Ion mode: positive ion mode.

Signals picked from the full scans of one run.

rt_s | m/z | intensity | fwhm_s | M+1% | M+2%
26 | 122.097 | 3.4e5 | 8 | - | -
30 | 83.060 | 3.8e5 | 12 | - | -
43 | 154.990 | 7.5e4 | 11 | - | -
52 | 130.159 | 3.2e5 | 12 | - | -
54 | 104.071 | 2.1e5 | 16 | - | -
55 | 122.097 | 3.4e5 | 45 | - | -
65 | 182.190 | 8.3e4 | 61 | - | -
82 | 154.990 | 1.0e5 | 5 | - | -
85 | 909.545 | 1.4e5 | 6 | - | -
86 | 836.543 | 5.1e5 | 8 | 49 | -
86 | 840.573 | 4.5e5 | 12 | 43 | -
86 | 762.527 | 3.5e5 | 15 | 42 | 77
86 | 625.518 | 2.4e5 | 20 | 58 | -
86 | 885.547 | 2.3e5 | 11 | 74 | -
86 | 577.519 | 2.0e5 | 9 | - | -
86 | 87.622 | 1.9e5 | 15 | - | -
86 | 884.544 | 1.7e5 | 6 | - | -
86 | 876.557 | 1.4e5 | 18 | - | -
86 | 84.395 | 1.3e5 | 23 | - | -
86 | 605.550 | 1.3e5 | 17 | - | -
86 | 100.509 | 1.2e5 | 18 | - | -
86 | 860.545 | 1.1e5 | 15 | - | -
86 | 313.175 | 1.0e5 | 6 | - | -
86 | 87.839 | 9.5e4 | 15 | - | -
86 | 863.562 | 6.1e4 | 6 | - | -
88 | 788.544 | 4.9e5 | 9 | 47 | -
88 | 663.454 | 3.7e5 | 12 | 53 | -
88 | 87.397 | 2.9e5 | 15 | - | -
88 | 748.524 | 2.7e5 | 14 | 62 | -
88 | 755.574 | 2.2e5 | 14 | - | -
88 | 89.617 | 1.7e5 | 11 | - | -
88 | 684.202 | 1.7e5 | 11 | - | -
88 | 777.558 | 1.5e5 | 9 | - | -
88 | 575.503 | 1.4e5 | 6 | - | -
88 | 685.202 | 1.4e5 | 11 | - | -
88 | 599.504 | 1.3e5 | 6 | - | -
88 | 758.221 | 1.2e5 | 24 | - | -
88 | 87.286 | 1.2e5 | 6 | - | -
88 | 660.555 | 1.1e5 | 12 | - | -
88 | 928.430 | 1.1e5 | 6 | - | -
